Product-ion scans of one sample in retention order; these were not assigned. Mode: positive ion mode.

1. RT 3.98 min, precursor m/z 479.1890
mz, height
380.257, 100
380.244, 78
421.205, 52
271.128, 39
250.167, 36
398.185, 30
393.214, 29
435.174, 27
342.058, 24
436.180, 24
231.138, 22
435.271, 22
348.031, 20
178.133, 19
319.886, 19
377.180, 19
443.761, 19
236.016, 18
346.923, 18
112.113, 17
123.084, 17
178.119, 17
315.125, 17
335.154, 17
461.221, 17
205.132, 17
222.068, 17
388.120, 17
159.107, 16
201.083, 16
204.014, 16
393.012, 16
443.321, 16
83.060, 15
102.057, 15
141.031, 15

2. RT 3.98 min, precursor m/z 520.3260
mz, height
358.259, 100
359.267, 93
298.920, 53
277.047, 51
359.256, 40
285.134, 39
323.176, 38
395.215, 36
356.183, 34
490.818, 31
112.116, 29
161.101, 29
230.172, 28
262.167, 28
476.188, 27
383.276, 23
261.117, 22
485.289, 22
498.250, 22
316.669, 21
460.279, 20
461.902, 20
488.684, 20
182.155, 19
380.093, 19
458.246, 19
459.220, 19
110.095, 19
136.076, 19
242.952, 19
277.198, 19
377.075, 19
383.287, 19
501.159, 19
353.179, 18
434.107, 18

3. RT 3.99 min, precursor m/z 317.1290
mz, height
112.113, 100
258.093, 91
236.131, 71
271.091, 57
186.142, 54
111.014, 52
274.193, 51
206.115, 51
235.127, 49
116.077, 48
174.093, 48
114.088, 45
260.117, 45
253.133, 43
275.877, 43
197.086, 42
217.102, 39
265.119, 39
158.095, 38
269.972, 38
127.080, 36
147.121, 35
190.096, 35
194.997, 35
218.083, 35
233.027, 35
290.122, 35
177.127, 33
231.064, 33
150.088, 32
156.143, 32
191.068, 30
100.989, 29
187.072, 29
221.147, 29
233.953, 29

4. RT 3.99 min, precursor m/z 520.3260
mz, height
358.258, 100
378.220, 71
358.271, 66
461.345, 51
133.096, 44
460.291, 42
418.998, 36
333.182, 32
432.771, 30
186.001, 29
373.186, 29
225.097, 22
247.137, 22
233.134, 21
474.089, 21
476.093, 20
502.103, 20
434.099, 19
460.274, 19
100.077, 18
253.125, 18
383.144, 18
426.849, 18
236.134, 18
358.245, 18
398.155, 18
447.267, 18
375.238, 17
430.928, 17
272.137, 16
343.185, 16
348.243, 16
475.189, 16
484.106, 16

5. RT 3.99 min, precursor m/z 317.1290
mz, height
112.115, 100
257.138, 72
281.215, 69
193.125, 66
259.119, 48
212.109, 43
300.279, 38
300.225, 37
121.064, 35
127.054, 35
217.130, 35
253.089, 35
84.053, 32
208.181, 32
271.160, 30
149.017, 29
175.028, 28
224.066, 28
276.127, 28
91.056, 27
114.054, 27
116.073, 27
84.082, 26
233.201, 26
246.185, 26
312.666, 26
317.124, 26
188.102, 25
219.059, 25
299.148, 25
93.069, 24
127.071, 24
171.051, 24
218.124, 24
288.920, 24
159.964, 23

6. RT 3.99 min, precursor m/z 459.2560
mz, height
89.063, 100
133.086, 94
99.045, 39
89.056, 30
241.155, 18
459.261, 15
177.123, 14
376.132, 14
291.076, 12
161.088, 11
277.100, 11
117.096, 9
293.150, 9
350.035, 9
177.115, 9
277.134, 8
396.175, 8
189.058, 8
213.165, 8
228.065, 7
258.142, 7
307.117, 6
96.084, 6
211.967, 6
213.011, 6
287.108, 6
423.128, 6
373.208, 6
218.077, 5
398.201, 5
273.075, 5
400.186, 5
418.184, 5
424.313, 5
87.045, 5
131.049, 5

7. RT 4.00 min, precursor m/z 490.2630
mz, height
316.003, 100
353.130, 93
179.044, 64
177.115, 59
133.087, 58
327.082, 52
103.039, 51
147.066, 48
89.057, 43
103.045, 43
268.153, 41
339.163, 41
455.200, 35
389.045, 34
244.179, 33
241.048, 31
397.350, 31
444.124, 31
298.030, 30
446.271, 30
176.105, 29
472.180, 29
239.088, 28
308.069, 28
323.042, 28
412.232, 28
229.144, 26
319.048, 26
472.218, 26
175.155, 25
283.172, 25
351.193, 25
392.219, 25
394.156, 25
166.067, 24
211.999, 24

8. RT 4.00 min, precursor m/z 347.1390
mz, height
289.164, 100
221.151, 22
290.165, 11
139.070, 9
289.187, 4
156.129, 4
222.146, 4
287.149, 3
248.165, 3
301.148, 3
297.112, 3
274.166, 3
102.050, 3
290.178, 3
91.051, 3
231.147, 3

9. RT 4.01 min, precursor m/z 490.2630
mz, height
133.086, 100
89.059, 71
103.038, 66
345.080, 45
165.109, 41
181.143, 41
404.080, 41
235.142, 40
214.142, 37
228.192, 36
472.211, 36
473.224, 36
410.937, 35
147.068, 34
316.122, 34
388.233, 31
160.086, 29
332.023, 29
353.328, 29
449.105, 29
415.264, 27
147.079, 26
243.059, 26
304.040, 26
449.202, 26
97.082, 25
134.094, 23
345.109, 23
413.806, 23
118.077, 22
175.096, 22
195.123, 22
256.027, 22
311.179, 22
315.057, 22
317.959, 22

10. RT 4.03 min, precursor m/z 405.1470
mz, height
347.170, 100
148.948, 31
275.116, 27
296.120, 21
361.151, 20
326.015, 20
388.241, 18
275.124, 18
213.107, 16
343.187, 16
274.111, 15
289.138, 14
305.145, 14
375.159, 14
343.170, 13
233.913, 12
155.081, 12
347.136, 12
228.149, 11
255.124, 11
213.179, 11
299.149, 11
346.278, 10
149.025, 10
288.044, 10
315.170, 10
231.979, 10
168.052, 9
215.051, 9
260.939, 9
266.121, 9
330.171, 9
370.165, 9
391.270, 9
193.016, 8
248.061, 8

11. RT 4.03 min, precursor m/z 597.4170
mz, height
580.405, 100
357.287, 95
330.160, 86
353.264, 85
581.420, 76
467.326, 75
505.668, 44
453.346, 43
470.363, 43
507.123, 42
358.309, 36
563.035, 35
354.244, 34
449.304, 34
468.343, 31
322.263, 30
375.134, 30
354.232, 29
454.331, 29
177.061, 28
466.320, 28
579.409, 28
226.204, 26
323.240, 26
451.136, 26
579.445, 25
227.191, 24
453.335, 23
524.283, 23
345.108, 22
450.301, 20
518.279, 20
471.367, 20
484.215, 20
558.147, 20
114.092, 19

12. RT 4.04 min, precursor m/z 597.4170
mz, height
580.417, 100
114.097, 54
580.399, 53
354.243, 49
470.363, 48
227.178, 48
580.436, 47
114.089, 46
341.244, 39
453.353, 39
564.397, 36
403.917, 34
514.496, 33
227.169, 32
454.361, 31
340.271, 28
470.381, 27
468.246, 24
337.208, 24
581.413, 24
455.343, 23
241.151, 22
436.332, 22
449.305, 22
226.199, 21
227.126, 21
461.676, 21
228.156, 20
244.212, 20
466.331, 20
467.190, 20
210.149, 20
340.251, 20
467.318, 20
450.322, 19
336.231, 18

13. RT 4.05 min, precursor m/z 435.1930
mz, height
108.080, 100
322.155, 84
381.192, 79
353.111, 71
318.194, 70
376.115, 67
190.118, 66
171.081, 66
189.052, 64
109.091, 61
418.183, 61
81.071, 57
387.199, 56
145.017, 54
382.185, 54
190.127, 53
146.060, 50
113.113, 47
145.108, 46
373.139, 46
170.058, 44
300.907, 44
190.138, 43
180.145, 43
418.149, 41
140.072, 40
237.034, 40
260.182, 40
322.269, 40
331.100, 40
400.212, 40
423.231, 40
128.111, 39
180.048, 39
233.017, 39
418.294, 39

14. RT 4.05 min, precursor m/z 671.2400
mz, height
653.270, 100
611.607, 95
654.273, 78
309.097, 61
571.892, 57
468.062, 54
627.185, 52
589.237, 50
461.713, 49
133.085, 47
278.058, 47
486.951, 47
487.162, 47
507.198, 45
559.326, 45
580.221, 45
436.172, 43
437.654, 42
453.279, 42
469.145, 42
520.353, 42
571.274, 42
327.201, 40
286.093, 38
329.044, 38
627.991, 38
357.732, 36
531.719, 36
653.239, 36
387.152, 35
444.122, 35
600.066, 35
610.249, 35
627.230, 35
229.014, 33
367.067, 33

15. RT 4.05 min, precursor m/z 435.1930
mz, height
435.189, 100
190.130, 40
108.082, 30
208.134, 28
418.229, 27
199.092, 20
284.204, 17
377.132, 17
354.014, 16
190.119, 16
332.127, 16
376.252, 16
380.231, 16
115.086, 15
171.056, 14
421.506, 14
418.130, 14
399.206, 14
354.068, 13
346.063, 13
151.095, 12
274.109, 12
161.085, 12
128.114, 11
221.070, 11
195.150, 11
249.213, 11
162.085, 10
302.158, 10
408.230, 10
418.220, 10
108.048, 9
200.072, 9
272.010, 9
284.140, 9
306.804, 9

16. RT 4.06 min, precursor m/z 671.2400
mz, height
635.396, 100
650.835, 86
654.265, 78
523.238, 77
564.347, 75
581.232, 75
249.002, 71
526.129, 66
214.150, 52
214.142, 51
636.201, 49
461.221, 46
582.258, 46
477.021, 45
598.758, 45
300.106, 43
345.077, 43
134.026, 42
570.701, 40
585.156, 40
232.150, 37
571.817, 37
620.270, 37
323.093, 35
380.092, 35
556.583, 35
569.703, 35
573.562, 35
602.741, 35
607.377, 35
303.160, 32
511.036, 32
662.665, 32
112.112, 31
504.167, 31
552.225, 31

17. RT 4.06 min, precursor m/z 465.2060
mz, height
112.118, 100
174.147, 83
308.019, 83
214.114, 82
335.159, 82
388.936, 64
351.224, 56
126.058, 53
365.113, 51
393.210, 51
403.210, 50
105.036, 49
365.301, 49
447.206, 46
421.188, 43
304.102, 42
237.084, 39
248.053, 39
328.097, 39
361.134, 39
253.088, 38
402.044, 38
127.075, 35
264.101, 35
303.128, 35
313.165, 35
358.120, 35
448.214, 35
227.045, 33
357.192, 33
380.291, 33
327.181, 32
365.020, 32
406.281, 32
234.119, 29
280.042, 29

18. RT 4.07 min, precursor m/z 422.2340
mz, height
81.076, 100
331.133, 74
307.120, 51
285.090, 50
316.112, 49
237.109, 44
295.162, 44
277.206, 42
297.026, 41
221.062, 40
209.951, 38
273.029, 38
321.133, 37
387.263, 36
405.196, 36
331.145, 34
157.110, 33
226.190, 32
289.159, 32
375.221, 32
404.173, 32
196.023, 31
211.109, 31
259.019, 31
306.868, 31
361.253, 31
244.004, 29
404.245, 29
405.208, 29
277.104, 28
347.192, 28
373.130, 28
195.083, 27
239.149, 27
249.133, 27
294.205, 27

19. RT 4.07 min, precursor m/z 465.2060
mz, height
406.270, 100
363.150, 95
365.286, 95
140.067, 89
324.121, 86
465.206, 72
114.095, 69
195.104, 66
180.068, 64
366.397, 64
417.153, 53
419.128, 47
251.152, 44
261.137, 44
298.227, 41
339.981, 41
346.241, 41
163.132, 39
217.081, 39
293.248, 39
296.015, 39
394.217, 39
405.115, 39
406.255, 39
447.276, 39
162.055, 38
209.126, 38
251.166, 38
407.269, 38
449.252, 38
230.078, 36
371.041, 36
419.223, 36
424.145, 36
86.097, 34
143.117, 34

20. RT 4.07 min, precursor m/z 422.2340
mz, height
294.227, 100
294.211, 47
150.097, 43
114.093, 36
320.215, 36
344.066, 33
341.167, 29
116.077, 26
306.150, 26
291.111, 25
340.189, 25
405.209, 24
325.002, 23
361.172, 23
200.872, 22
404.273, 22
142.121, 21
166.981, 21
376.222, 21
404.294, 21
333.134, 20
329.023, 19
340.051, 19
211.142, 19
240.070, 19
245.041, 19
340.798, 19
343.149, 19
267.138, 18
256.240, 17
298.969, 17
112.112, 16
172.040, 16
342.079, 16
386.269, 16
186.089, 15

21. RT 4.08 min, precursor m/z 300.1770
mz, height
158.122, 100
240.200, 65
140.108, 56
112.114, 24
100.112, 21
241.181, 20
123.014, 17
138.132, 16
109.100, 14
137.090, 12
128.085, 12
174.081, 11
119.084, 11
114.093, 10
138.016, 10
158.065, 10
154.127, 9
92.064, 9
213.107, 8
100.040, 8
131.936, 8
216.118, 8
218.058, 8
241.212, 8
156.971, 8
97.102, 7
150.858, 7
119.090, 7
114.105, 7
164.135, 7
182.118, 7
137.104, 7
174.952, 7
264.229, 7
122.067, 7
123.048, 7

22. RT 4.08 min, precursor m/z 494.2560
mz, height
450.318, 100
380.260, 96
437.224, 88
318.102, 73
372.140, 70
304.698, 61
366.282, 61
264.131, 53
434.118, 53
256.168, 51
455.721, 50
311.058, 49
284.089, 47
265.076, 46
437.159, 46
269.071, 44
348.170, 41
358.064, 37
389.040, 37
436.182, 37
227.148, 36
309.105, 36
336.227, 36
241.186, 34
246.098, 34
251.124, 34
349.168, 34
355.438, 34
375.162, 34
423.219, 34
434.296, 34
437.240, 34
291.062, 33
321.231, 33
323.266, 33
279.090, 31

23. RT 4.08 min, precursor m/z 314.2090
mz, height
114.093, 100
139.119, 19
166.124, 15
138.128, 9
181.071, 6
96.085, 5
115.096, 5
131.118, 5
170.934, 4
233.111, 4
296.223, 4
169.086, 4
116.034, 3
119.092, 3
249.094, 3
121.100, 3
297.160, 3
138.139, 3
169.036, 3
131.124, 3
81.071, 3
121.086, 3
270.203, 3
191.927, 2
128.069, 2
170.147, 2
175.101, 2
127.009, 2
82.945, 2
190.155, 2
209.090, 2
250.037, 2
254.090, 2
95.048, 2
156.080, 2
281.121, 2

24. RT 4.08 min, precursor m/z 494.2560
mz, height
380.247, 100
476.244, 90
338.123, 60
478.259, 58
279.089, 51
485.046, 51
143.073, 45
381.210, 42
427.504, 40
212.107, 39
321.044, 38
405.153, 36
394.302, 34
114.094, 32
217.156, 32
323.131, 32
459.258, 32
466.208, 32
235.141, 31
417.493, 31
433.157, 31
477.651, 31
265.121, 30
282.169, 30
190.125, 29
285.075, 29
330.085, 29
423.022, 29
192.108, 27
286.994, 27
325.144, 27
337.213, 27
346.224, 27
367.236, 27
437.076, 27
454.169, 27

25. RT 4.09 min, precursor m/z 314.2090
mz, height
114.091, 100
138.131, 14
121.101, 11
115.097, 10
166.126, 10
184.139, 9
139.112, 8
93.068, 7
80.059, 6
100.111, 5
184.129, 5
96.082, 5
111.124, 5
170.160, 5
229.993, 5
167.126, 5
166.118, 4
133.065, 3
144.090, 3
232.998, 3
156.030, 3
91.053, 3
126.993, 3
174.085, 3
258.160, 3
81.068, 3
131.120, 3
152.986, 3
171.070, 3
214.869, 3
279.210, 3
149.059, 3
156.130, 3
232.098, 3
155.048, 3
224.139, 3

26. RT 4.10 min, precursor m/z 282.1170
mz, height
200.073, 100
201.074, 14
182.059, 9
264.202, 9
134.100, 5
172.073, 5
181.148, 4
96.982, 4
156.077, 4
179.078, 4
172.081, 3
138.004, 3
255.139, 3
219.137, 3
130.082, 3
93.075, 3
264.121, 3
182.071, 2
156.093, 2
179.113, 2
226.866, 2
164.880, 2
229.158, 2
81.074, 2
93.068, 2
82.079, 2
100.113, 2
109.067, 2
210.115, 2
221.129, 2
234.128, 2
109.987, 2
149.067, 2
179.026, 2
197.087, 2
134.106, 2

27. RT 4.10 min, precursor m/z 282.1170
mz, height
200.071, 100
182.059, 16
201.078, 12
83.086, 8
156.085, 6
113.977, 5
172.076, 5
200.860, 5
201.069, 5
244.180, 5
154.061, 5
157.000, 4
145.088, 4
224.094, 4
205.092, 3
114.060, 3
166.130, 3
200.112, 3
228.144, 3
153.053, 3
170.184, 3
136.117, 3
225.225, 3
154.068, 2
202.140, 2
124.080, 2
152.047, 2
134.095, 2
205.002, 2
219.138, 2
127.071, 2
151.078, 2
227.059, 2
264.077, 2
80.952, 2
109.100, 2

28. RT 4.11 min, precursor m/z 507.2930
mz, height
407.301, 100
408.303, 15
408.324, 4
146.066, 4
263.101, 3
267.167, 3
392.201, 3
427.234, 3
377.107, 3
407.237, 3
308.007, 3
408.285, 2
127.076, 2
318.105, 2
448.051, 2
114.094, 2
427.200, 2
214.157, 2
445.248, 2
446.292, 2
463.270, 2
337.088, 2
128.076, 2
260.052, 2
163.101, 2
199.104, 2
281.098, 2
498.286, 2
213.086, 2
229.120, 2
262.122, 2
293.149, 2
463.096, 2
179.035, 2
182.065, 2
322.009, 2

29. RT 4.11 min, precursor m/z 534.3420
mz, height
516.269, 100
491.271, 95
207.120, 93
490.184, 83
317.231, 81
379.006, 71
133.090, 67
332.182, 67
333.153, 64
409.151, 64
224.152, 60
333.754, 60
506.076, 60
319.139, 57
474.161, 57
474.220, 55
103.077, 52
204.086, 52
391.251, 52
446.140, 52
461.154, 52
517.216, 52
517.330, 52
116.066, 50
120.063, 50
184.138, 50
211.156, 50
213.129, 50
296.035, 50
308.110, 50
348.224, 50
353.361, 50
436.221, 50
179.089, 48
402.984, 48
434.296, 48

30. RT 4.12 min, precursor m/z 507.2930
mz, height
407.296, 100
407.313, 80
408.307, 47
425.208, 12
305.034, 9
415.238, 9
158.099, 8
490.200, 8
355.152, 7
123.088, 7
296.150, 6
132.102, 6
242.147, 6
382.414, 6
326.122, 5
377.213, 5
464.202, 5
165.027, 5
394.926, 5
396.181, 5
365.282, 5
448.234, 5
357.231, 4
207.061, 4
395.184, 4
427.304, 4
180.066, 4
186.087, 4
356.705, 4
360.034, 4
405.160, 4
429.127, 4
344.180, 4
374.087, 4
490.280, 4
175.073, 4

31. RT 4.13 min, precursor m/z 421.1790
mz, height
98.102, 100
319.879, 68
148.088, 51
332.258, 51
184.088, 49
266.045, 48
147.086, 44
317.156, 44
340.193, 41
293.725, 36
322.190, 36
306.068, 35
333.151, 33
244.069, 32
251.145, 32
335.022, 32
353.119, 32
112.120, 31
297.094, 31
218.128, 29
233.787, 29
293.079, 29
358.140, 29
201.085, 28
303.085, 28
404.264, 28
112.113, 27
264.139, 27
314.853, 27
153.054, 26
177.057, 26
191.102, 26
301.054, 26
161.059, 25
284.122, 25
185.042, 24

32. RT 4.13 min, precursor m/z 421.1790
mz, height
154.054, 100
139.074, 87
274.103, 87
311.128, 79
336.110, 79
111.085, 77
230.146, 74
393.240, 74
249.049, 70
273.160, 70
350.204, 60
332.136, 57
385.048, 57
186.116, 55
362.163, 55
191.088, 53
235.109, 53
263.110, 53
202.971, 51
234.103, 51
376.099, 51
404.171, 51
253.100, 49
339.051, 49
111.053, 47
316.190, 47
138.057, 45
191.119, 45
260.160, 45
364.176, 45
403.234, 45
197.170, 43
242.144, 43
276.191, 43
380.040, 43
405.091, 43

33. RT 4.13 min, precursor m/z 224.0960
mz, height
97.970, 100
124.899, 25
97.947, 22
165.027, 22
96.935, 16
142.905, 15
115.060, 12
178.124, 11
153.062, 10
171.988, 10
121.066, 10
194.111, 10
139.036, 9
93.070, 9
141.959, 8
92.971, 8
195.104, 8
109.036, 8
98.964, 7
139.070, 7
155.048, 7
159.095, 7
121.091, 6
78.042, 6
93.023, 6
83.085, 6
94.031, 6
124.932, 6
150.021, 6
166.023, 6
79.057, 6
94.974, 6
132.995, 6
137.029, 6
147.007, 6
160.935, 6

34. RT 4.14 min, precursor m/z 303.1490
mz, height
145.953, 100
265.117, 73
222.091, 50
209.080, 49
113.124, 36
162.093, 35
116.073, 34
258.192, 32
161.129, 31
192.100, 31
286.198, 30
131.086, 29
155.069, 29
164.076, 29
217.101, 29
222.100, 29
154.121, 28
211.076, 28
83.089, 26
218.076, 26
223.093, 26
285.204, 26
203.083, 25
120.083, 24
123.083, 23
149.061, 23
203.069, 22
206.052, 22
206.973, 22
219.049, 22
222.121, 22
225.052, 22
268.160, 22
108.087, 21
112.114, 21
128.096, 21

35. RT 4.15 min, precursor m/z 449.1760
mz, height
350.168, 100
231.092, 98
320.208, 72
279.079, 60
209.115, 58
403.269, 46
405.253, 45
276.108, 44
321.075, 44
405.184, 44
432.185, 44
333.204, 41
396.276, 35
310.139, 34
390.163, 34
132.066, 33
169.025, 33
143.081, 32
275.116, 31
287.257, 31
347.084, 31
175.106, 29
222.034, 29
319.133, 29
343.188, 29
356.221, 29
391.189, 29
426.868, 29
282.220, 28
285.181, 28
405.228, 28
186.075, 27
244.023, 27
369.131, 27
444.192, 27
173.084, 26

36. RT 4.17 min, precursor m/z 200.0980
mz, height
100.038, 100
100.047, 93
83.085, 33
72.938, 26
117.939, 26
82.031, 20
72.041, 18
96.965, 16
126.046, 14
89.938, 13
145.094, 11
127.061, 11
83.092, 10
83.096, 10
116.929, 10
159.118, 9
70.041, 8
143.065, 8
134.049, 7
97.997, 7
154.063, 7
155.192, 7
184.108, 7
77.043, 6
130.981, 6
145.015, 6
155.072, 6
119.084, 6
130.041, 6
109.107, 6
111.099, 5
117.930, 5
127.053, 5
155.060, 5
183.037, 5

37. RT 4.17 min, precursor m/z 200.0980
mz, height
100.041, 100
83.089, 23
72.045, 19
82.026, 16
127.053, 12
117.934, 9
72.941, 8
89.942, 7
72.055, 7
107.056, 6
55.060, 6
71.934, 6
100.112, 6
116.924, 6
156.061, 6
155.071, 5
101.020, 5
101.045, 5
159.126, 5
185.118, 5
96.960, 5
73.033, 4
82.034, 4
101.029, 4
133.062, 4
96.965, 4
77.041, 4
172.074, 4
96.954, 3
105.036, 3
118.982, 3
145.062, 3
83.011, 3
143.074, 3
97.969, 3
81.039, 3

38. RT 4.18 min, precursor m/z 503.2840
mz, height
89.060, 100
133.086, 61
177.119, 13
503.284, 13
99.041, 11
87.050, 9
134.093, 9
117.053, 7
134.086, 7
256.098, 6
175.092, 6
288.943, 6
99.048, 5
326.886, 5
387.129, 5
315.059, 5
346.118, 5
467.196, 4
177.111, 4
326.135, 4
415.136, 4
422.153, 4
485.154, 4
180.092, 4
249.160, 4
485.247, 4
137.056, 4
157.048, 4
161.080, 3
426.359, 3
117.066, 3
140.071, 3
249.134, 3
259.130, 3
417.029, 3
486.226, 3

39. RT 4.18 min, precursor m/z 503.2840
mz, height
89.060, 100
133.087, 60
177.110, 13
432.758, 9
134.089, 8
87.047, 7
99.042, 6
117.054, 6
153.106, 5
239.141, 4
140.079, 4
161.082, 4
233.163, 4
131.067, 4
266.148, 3
84.047, 3
99.051, 3
470.734, 3
451.302, 3
174.091, 3
275.086, 3
117.089, 2
323.094, 2
226.153, 2
259.071, 2
270.121, 2
439.139, 2
487.298, 2
246.136, 2
273.075, 2
458.030, 2
129.059, 2
220.127, 2
233.094, 2
265.169, 2
401.135, 2

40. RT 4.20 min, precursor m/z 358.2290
mz, height
184.131, 100
166.122, 51
184.143, 43
258.169, 37
166.132, 15
185.137, 12
268.202, 11
172.121, 11
258.187, 9
131.084, 9
142.125, 8
134.988, 8
155.100, 8
272.183, 7
120.053, 7
197.139, 7
276.193, 7
240.165, 6
327.143, 6
233.084, 6
166.930, 6
193.127, 6
284.216, 5
341.189, 5
176.039, 5
276.121, 5
244.215, 5
96.045, 5
129.071, 5
180.143, 5
202.146, 5
318.189, 5
141.017, 5
151.069, 4
157.140, 4
222.086, 4

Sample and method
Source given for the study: cover crops
Preparation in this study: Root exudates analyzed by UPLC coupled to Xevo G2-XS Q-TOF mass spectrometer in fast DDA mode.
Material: root exudate
Dataset: CoverCrop RootExudates LCMS/MS DDA
